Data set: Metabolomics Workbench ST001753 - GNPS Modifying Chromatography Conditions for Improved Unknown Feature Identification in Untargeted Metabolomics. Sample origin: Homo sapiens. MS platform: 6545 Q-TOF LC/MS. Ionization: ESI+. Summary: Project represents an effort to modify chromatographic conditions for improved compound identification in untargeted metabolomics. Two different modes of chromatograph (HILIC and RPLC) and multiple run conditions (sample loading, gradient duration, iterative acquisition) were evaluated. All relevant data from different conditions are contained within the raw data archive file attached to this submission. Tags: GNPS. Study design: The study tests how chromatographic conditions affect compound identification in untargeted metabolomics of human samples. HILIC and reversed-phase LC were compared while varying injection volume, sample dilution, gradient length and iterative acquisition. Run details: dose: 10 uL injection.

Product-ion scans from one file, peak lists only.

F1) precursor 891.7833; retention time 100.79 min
m/e = 243.2102,261.2210,262.2241,573.4871,574.4901,577.5178,578.5214,599.5022,600.5059,856.7454
abundance = 0.130,0.620,0.255,0.203,0.388,0.151,0.296,0.207,0.460,1.000

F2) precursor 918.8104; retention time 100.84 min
m/e = 46.0656,74.0967,261.2211,573.4861,577.5173,599.5021,600.5081,855.7435,883.7646,918.8099
abundance = 1.000,0.041,0.155,0.128,0.074,0.099,0.058,0.134,0.077,0.228

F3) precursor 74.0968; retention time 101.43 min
m/e = 41.9588,44.0500,45.0578,46.0657,59.0366,74.0970
abundance = 0.037,0.179,0.074,1.000,0.019,0.322

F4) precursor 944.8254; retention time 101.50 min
m/e = 46.0655,74.0962,100.1110,261.2216,599.5038,601.5204,603.5346,881.7567,882.7590,944.8228
abundance = 1.000,0.040,0.026,0.102,0.156,0.038,0.061,0.227,0.045,0.354

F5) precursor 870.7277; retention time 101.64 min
m/e = 179.1425,277.2159,278.2200,575.5025,576.5056,588.4698,589.4800,590.4833,614.4854,616.4986
abundance = 0.417,1.000,0.530,0.345,0.788,0.297,0.265,0.500,0.513,0.307

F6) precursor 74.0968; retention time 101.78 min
m/e = 42.0332,44.0500,45.0570,46.0653,74.0965
abundance = 0.030,0.385,0.090,1.000,0.352

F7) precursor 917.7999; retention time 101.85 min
m/e = 261.2207,262.2240,599.5017,600.5065,602.5214,603.5332,604.5375,864.7490,882.7610,883.7624
abundance = 0.184,0.096,0.200,0.414,0.049,0.104,0.214,0.077,1.000,0.107

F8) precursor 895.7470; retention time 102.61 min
m/e = 46.0655,179.1433,277.2158,601.5182,602.5206,613.4816,614.4807,615.4965,616.4987,895.7354
abundance = 0.066,0.417,1.000,0.597,0.078,0.700,0.110,0.691,0.104,0.154

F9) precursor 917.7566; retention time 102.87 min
m/e = 46.0654,578.5222,600.5046,601.5163,602.5187,603.5355,604.5371,626.5184,882.7615,883.7653
abundance = 0.269,0.150,0.139,0.149,0.076,0.076,0.081,0.132,1.000,0.141

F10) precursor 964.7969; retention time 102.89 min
m/e = 291.2112,309.2218,311.2383,601.5185,603.5331,604.5374,627.5341,647.4996,929.7575,930.7616
abundance = 0.090,0.209,0.102,0.333,1.000,0.168,0.103,0.134,0.577,0.108

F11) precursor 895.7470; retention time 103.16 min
m/e = 95.0847,179.1425,277.2157,278.2205,601.5182,602.5226,613.4827,614.4850,615.4982,616.5014
abundance = 0.029,0.062,0.470,0.040,0.604,0.071,1.000,0.136,0.721,0.107

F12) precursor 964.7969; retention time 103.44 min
m/e = 46.0655,291.2130,309.2209,603.5323,604.5350,627.5312,647.5004,929.7542,930.7551,964.7920
abundance = 0.138,0.092,0.367,1.000,0.136,0.100,0.165,0.565,0.144,0.154

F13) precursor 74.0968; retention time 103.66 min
m/e = 41.6420,42.0340,43.0402,44.0501,45.0346,45.0567,46.0383,46.0655,58.0644,74.0963
abundance = 0.015,0.027,0.015,0.402,0.020,0.015,0.018,1.000,0.021,0.141

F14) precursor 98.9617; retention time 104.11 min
m/e = 40.9705,43.0170,43.9568,45.0568,53.9382,54.9366,70.9421,70.9743,80.9730
abundance = 0.139,0.335,0.103,0.636,1.000,0.586,0.910,0.032,0.791

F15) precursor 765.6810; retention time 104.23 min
m/e = 466.3969,467.4094,468.4129,491.4094,492.4128,520.4432,548.4758,575.5029,576.5063,765.6776
abundance = 0.260,0.635,1.000,0.444,0.883,0.245,0.223,0.214,0.762,0.229

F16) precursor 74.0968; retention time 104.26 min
m/e = 44.0217,44.0499,45.0578,46.0653,56.9345,74.0970
abundance = 0.019,0.219,0.061,1.000,0.016,0.164

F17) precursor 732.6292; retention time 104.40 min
m/e = 46.0655,81.0693,135.1170,147.1156,184.0723,301.2183,319.2263,369.3511,370.3558,732.6244
abundance = 1.000,0.017,0.029,0.018,0.025,0.034,0.133,0.575,0.077,0.055

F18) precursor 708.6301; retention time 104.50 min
m/e = 46.0653,147.1170,161.1324,243.2094,277.2163,295.2268,341.2075,369.3504,370.3522,708.6253
abundance = 1.000,0.030,0.023,0.022,0.085,0.219,0.054,0.661,0.056,0.049

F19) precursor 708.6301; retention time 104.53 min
m/e = 46.0654,147.1163,161.1323,175.1471,277.2169,295.2263,341.2077,369.3515,370.3558,708.6245
abundance = 1.000,0.031,0.024,0.016,0.091,0.233,0.033,0.547,0.068,0.063

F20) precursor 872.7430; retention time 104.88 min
m/e = 179.1425,180.1469,277.2156,278.2191,577.5178,578.5198,589.4814,590.4851,615.4973,616.5012
abundance = 0.461,0.219,1.000,0.461,0.359,0.708,0.280,0.689,0.311,0.742

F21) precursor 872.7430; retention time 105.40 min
m/e = 100.1121,277.2157,278.2196,577.5173,578.5218,589.4805,590.4849,615.4953,616.5014,872.7368
abundance = 0.249,0.628,0.283,0.317,0.723,0.262,0.494,0.375,1.000,0.164

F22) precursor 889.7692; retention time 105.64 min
m/e = 277.2156,278.2177,577.5203,578.5219,589.4793,590.4846,615.4967,616.5008,629.5479,872.7375
abundance = 0.289,0.204,0.186,0.370,0.290,0.528,0.519,1.000,0.265,0.532

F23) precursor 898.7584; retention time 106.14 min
m/e = 179.1432,180.1461,277.2162,278.2191,603.5313,604.5361,615.4960,616.5007,617.5009,898.7515
abundance = 0.299,0.085,0.589,0.306,0.154,0.553,0.388,1.000,0.099,0.164

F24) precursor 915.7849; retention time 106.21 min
m/e = 46.0660,179.1425,277.2161,278.2198,603.5331,604.5367,615.4965,616.5002,617.5028,898.7557
abundance = 0.095,0.095,0.554,0.246,0.192,0.436,0.454,1.000,0.113,0.544

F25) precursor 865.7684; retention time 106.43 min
m/e = 551.5019,552.5079,565.4818,566.4849,577.5182,578.5219,591.4979,592.5020,848.7388,865.7683
abundance = 0.230,0.464,0.210,0.407,0.150,0.480,0.477,1.000,0.221,0.213

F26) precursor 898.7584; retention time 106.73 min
m/e = 100.1119,179.1431,277.2157,278.2184,603.5333,604.5369,615.4983,616.5015,617.5078,898.7492
abundance = 0.121,0.084,0.449,0.198,0.209,0.385,0.396,1.000,0.070,0.183

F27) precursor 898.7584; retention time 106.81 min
m/e = 100.1115,179.1426,277.2160,278.2194,603.5311,604.5357,614.4838,615.4963,616.5015,898.7545
abundance = 0.247,0.123,0.449,0.199,0.200,0.458,0.089,0.393,1.000,0.161

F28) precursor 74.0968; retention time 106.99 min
m/e = 44.0501,45.0575,46.0653,58.0290,74.0966
abundance = 0.386,0.137,1.000,0.026,0.155

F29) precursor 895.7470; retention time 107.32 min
m/e = 46.0656,47.0695,319.2239,575.5034,576.5099,577.5207,579.5258,580.5366,604.5348,639.4907
abundance = 1.000,0.064,0.052,0.031,0.040,0.051,0.039,0.069,0.036,0.045

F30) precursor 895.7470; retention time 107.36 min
m/e = 46.0654,47.0682,576.5049,577.5139,578.5211,579.5284,580.5342,599.4866,605.5419,613.4763
abundance = 1.000,0.095,0.080,0.042,0.059,0.051,0.088,0.038,0.041,0.048

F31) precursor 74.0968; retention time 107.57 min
m/e = 42.0343,44.0499,45.0575,46.0656,74.0966
abundance = 0.018,0.373,0.019,1.000,0.170

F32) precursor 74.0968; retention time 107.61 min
m/e = 41.8831,42.0343,44.0501,45.0576,46.0655,55.9346,56.9355,74.0965
abundance = 0.021,0.025,0.310,0.037,1.000,0.012,0.021,0.191

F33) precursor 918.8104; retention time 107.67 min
m/e = 46.0653,121.0500,577.5151,603.5289,617.5144,618.5196,619.5223,621.5353,883.7679,918.8093
abundance = 1.000,0.026,0.021,0.019,0.016,0.032,0.040,0.021,0.015,0.470

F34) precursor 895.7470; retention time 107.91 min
m/e = 46.0655,83.0839,576.4998,577.5164,578.5198,579.5219,580.5336,605.5478,606.5506,615.4930
abundance = 1.000,0.051,0.051,0.057,0.051,0.031,0.042,0.060,0.121,0.033

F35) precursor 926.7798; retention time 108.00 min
m/e = 46.0649,259.2045,261.2197,595.4739,597.4866,598.4893,599.5038,877.7255,878.7264,926.7809
abundance = 0.055,0.043,0.062,0.047,0.314,0.044,0.135,1.000,0.185,0.139

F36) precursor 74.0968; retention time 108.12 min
m/e = 42.0333,44.0497,45.0578,46.0653,56.0483,74.0965
abundance = 0.029,0.263,0.057,1.000,0.011,0.297

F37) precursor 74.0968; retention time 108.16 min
m/e = 41.0385,42.0336,44.0498,45.0576,46.0656,74.0963
abundance = 0.012,0.019,0.311,0.053,1.000,0.218

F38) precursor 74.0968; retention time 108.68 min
m/e = 44.0498,45.0576,46.0654,58.0651,74.0965
abundance = 0.345,0.059,1.000,0.015,0.202

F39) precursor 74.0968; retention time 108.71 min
m/e = 44.0502,45.0574,46.0658,74.0974
abundance = 0.340,0.064,1.000,0.118

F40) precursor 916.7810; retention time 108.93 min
m/e = 571.4693,597.4853,603.5320,604.5377,617.5131,618.5150,621.4849,899.7604,900.7743,916.7888
abundance = 0.171,0.189,0.677,0.077,1.000,0.150,0.106,0.138,0.093,0.232

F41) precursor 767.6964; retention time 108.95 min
m/e = 466.3956,467.4087,468.4109,493.4230,494.4269,496.4434,522.4585,550.4915,552.5057,578.5217
abundance = 0.223,0.348,0.788,0.598,1.000,0.227,0.236,0.217,0.346,0.334

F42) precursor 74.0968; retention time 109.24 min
m/e = 42.0347,44.0498,45.0574,46.0654,74.0961
abundance = 0.017,0.279,0.040,1.000,0.243

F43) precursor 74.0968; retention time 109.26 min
m/e = 44.0498,45.0577,46.0654,74.0966
abundance = 0.417,0.077,1.000,0.207

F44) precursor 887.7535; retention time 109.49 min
m/e = 277.2157,313.2740,575.5021,576.5059,577.5145,589.4777,615.4945,627.5359,852.7107,870.7220
abundance = 0.136,0.082,0.509,1.000,0.170,0.123,0.121,0.066,0.057,0.146

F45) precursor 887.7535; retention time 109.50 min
m/e = 277.2157,313.2741,575.5018,576.5052,577.5134,589.4851,604.5343,615.4968,627.5344,870.7264
abundance = 0.099,0.105,0.462,1.000,0.175,0.103,0.055,0.151,0.092,0.130

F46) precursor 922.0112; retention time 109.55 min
m/e = 46.0654,47.0693,74.0973,250.9105,269.9301,301.2177,319.2214,321.9286,625.5199,922.0100
abundance = 0.374,0.006,0.007,0.006,0.007,0.006,0.006,0.006,0.006,1.000

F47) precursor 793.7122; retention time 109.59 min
m/e = 493.4247,494.4279,520.4429,521.4559,522.4593,548.4749,550.4899,576.5060,604.5371,793.7082
abundance = 0.539,1.000,0.164,0.326,0.695,0.321,0.265,0.416,0.189,0.259

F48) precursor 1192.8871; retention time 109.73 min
m/e = 165.0901,569.3787,570.3881,571.3922,623.5019,624.5037,625.5162,764.5202,765.5200,1192.8826
abundance = 0.036,0.025,0.043,0.017,0.391,0.071,0.021,1.000,0.103,0.874

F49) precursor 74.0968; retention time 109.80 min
m/e = 42.0408,44.0499,45.0574,46.0653,74.0962
abundance = 0.022,0.473,0.056,1.000,0.253

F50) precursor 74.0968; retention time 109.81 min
m/e = 44.0497,45.0574,46.0654,56.9360,58.0288,74.0963
abundance = 0.250,0.082,1.000,0.011,0.011,0.205

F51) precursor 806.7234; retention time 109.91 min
m/e = 83.0870,184.0731,391.1470,522.5286,550.5536,565.5165,568.5657,577.5125,750.5417,806.7213
abundance = 0.099,0.562,0.118,0.350,0.085,0.074,0.088,0.146,0.086,1.000

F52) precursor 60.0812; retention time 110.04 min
m/e = 42.0348,43.0190,44.0500,45.0577,60.0812
abundance = 0.012,0.042,1.000,0.397,0.153

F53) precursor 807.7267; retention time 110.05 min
m/e = 46.0656,95.0834,123.0780,184.0740,370.3546,522.5181,523.5260,575.5076,789.7713,807.7275
abundance = 0.189,0.073,0.080,0.561,0.095,0.130,0.161,0.101,0.096,1.000

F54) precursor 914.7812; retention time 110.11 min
m/e = 46.0654,47.0662,277.2152,519.4356,575.5033,603.5356,613.4769,617.5152,879.7417,914.7769
abundance = 1.000,0.033,0.022,0.022,0.072,0.032,0.033,0.028,0.025,0.410

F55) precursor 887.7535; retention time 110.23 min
m/e = 277.2147,575.5032,576.5062,577.5092,590.4851,613.4824,614.4858,627.5335,870.7218,887.7516
abundance = 0.032,0.526,1.000,0.086,0.024,0.031,0.047,0.023,0.105,0.034

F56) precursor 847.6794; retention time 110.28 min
m/e = 46.0648,74.0962,75.0987,81.0707,127.9623,184.0708,568.4293,569.4528,591.4949,847.6772
abundance = 0.008,0.239,0.009,0.013,0.009,0.009,0.007,0.008,0.010,1.000

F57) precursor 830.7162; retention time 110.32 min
m/e = 263.2358,533.4548,534.4592,535.4706,545.4543,547.4721,599.5032,600.5010,813.6967,830.7198
abundance = 0.083,1.000,0.136,0.099,0.100,0.127,0.448,0.084,0.182,0.264

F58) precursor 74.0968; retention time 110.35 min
m/e = 44.0498,45.0572,46.0657,74.0962
abundance = 0.123,0.027,1.000,0.173

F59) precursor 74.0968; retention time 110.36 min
m/e = 44.0502,45.0578,46.0657,74.0969
abundance = 0.383,0.044,1.000,0.206

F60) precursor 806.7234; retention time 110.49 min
m/e = 104.1018,138.1010,184.0500,184.0734,185.0768,203.1644,390.2753,505.4142,522.5197,806.7210
abundance = 0.058,0.050,0.076,0.514,0.158,0.066,0.052,0.054,0.088,1.000
